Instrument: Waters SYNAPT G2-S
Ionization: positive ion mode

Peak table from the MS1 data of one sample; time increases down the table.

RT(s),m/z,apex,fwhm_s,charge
276,239.139,1.1e3,8,-
276,212.102,9.9e2,12,-
276,220.044,7.4e2,6,-
276,241.154,7.4e2,8,-
276,319.202,5.8e2,8,-
276,834.233,5.4e2,10,-
276,120.044,5.1e2,19,-
276,124.112,5.0e2,6,-
276,275.102,4.8e2,9,-
276,189.018,4.6e2,10,-
276,124.087,4.3e2,10,-
277,160.037,1.6e3,10,1
277,116.047,1.2e3,6,-
277,181.060,8.7e2,6,-
277,133.032,8.0e2,10,-
277,166.085,7.8e2,10,-
277,268.301,5.4e2,10,-
277,143.030,5.3e2,10,-
277,237.159,5.3e2,7,-
278,209.127,2.0e3,3,-
278,341.025,1.4e3,5,-
278,124.024,1.3e3,10,-
278,378.057,7.1e2,5,-
278,184.056,5.5e2,6,-
278,427.134,4.3e2,11,-
279,364.903,2.3e3,4,-
279,134.019,6.8e2,4,-
279,779.149,6.2e2,4,-
279,483.135,5.4e2,7,-
279,362.369,4.9e2,7,-
280,198.052,2.2e3,7,-
280,203.931,2.0e3,8,-
280,416.012,1.6e3,4,1
280,323.946,1.2e3,6,-
280,756.808,1.1e3,3,-
280,444.162,8.6e2,16,-
280,280.948,7.5e2,7,-
280,288.013,5.9e2,16,-
280,560.857,5.7e2,5,-
280,250.982,5.2e2,7,-
280,404.996,4.5e2,10,-
280,362.987,4.3e2,11,-
281,715.852,2.2e3,5,1
281,617.876,1.3e3,5,-
281,301.907,1.3e3,11,-
281,421.923,1.3e3,6,-
281,610.849,1.1e3,13,-
281,512.872,1.1e3,9,-
281,296.028,9.2e2,7,-
281,316.919,9.0e2,6,-
281,619.873,8.7e2,5,-
281,572.880,8.4e2,9,-
281,594.841,8.0e2,6,-
281,178.873,7.7e2,9,-
281,414.896,6.1e2,9,-
281,770.888,5.3e2,10,-
281,612.846,5.1e2,10,-
282,378.926,7.1e2,9,-
282,604.775,6.7e2,9,-
282,597.836,6.7e2,20,-
282,568.779,6.5e2,19,-
282,708.827,5.5e2,6,-
282,519.900,5.4e2,6,-
282,470.803,5.2e2,8,-
282,308.849,5.0e2,9,-
282,212.955,4.9e2,8,-
283,789.791,1.5e3,19,1
283,764.734,1.1e3,17,1
283,602.775,8.4e2,9,-
283,612.808,6.4e2,17,-
283,770.831,4.9e2,5,-
283,800.728,4.6e2,8,-
283,806.802,4.3e2,18,-
283,574.875,4.3e2,4,-
284,482.117,1.4e3,16,-
284,372.828,7.0e2,7,-
284,504.801,5.5e2,11,-
284,573.887,4.5e2,19,-
285,798.722,5.8e2,14,-
289,514.828,5.1e2,10,-
289,602.782,5.0e2,13,-
290,444.158,5.0e2,10,-
291,534.842,1.8e3,13,-
291,346.878,8.1e2,7,-
291,483.124,5.1e2,5,-
292,662.789,4.6e2,17,-
293,140.936,8.5e2,13,-
294,238.913,2.3e3,15,-
295,139.942,5.8e2,13,-
296,768.834,9.5e2,4,1
296,572.881,8.3e2,6,-
296,670.859,7.4e2,9,-
296,668.756,6.2e2,6,-
297,376.928,2.3e3,7,1
297,392.905,2.3e3,6,-
297,497.861,1.9e3,20,-
297,695.813,1.6e3,19,-
297,451.112,1.4e3,3,-
297,380.980,8.3e2,6,-
297,474.903,8.2e2,5,1
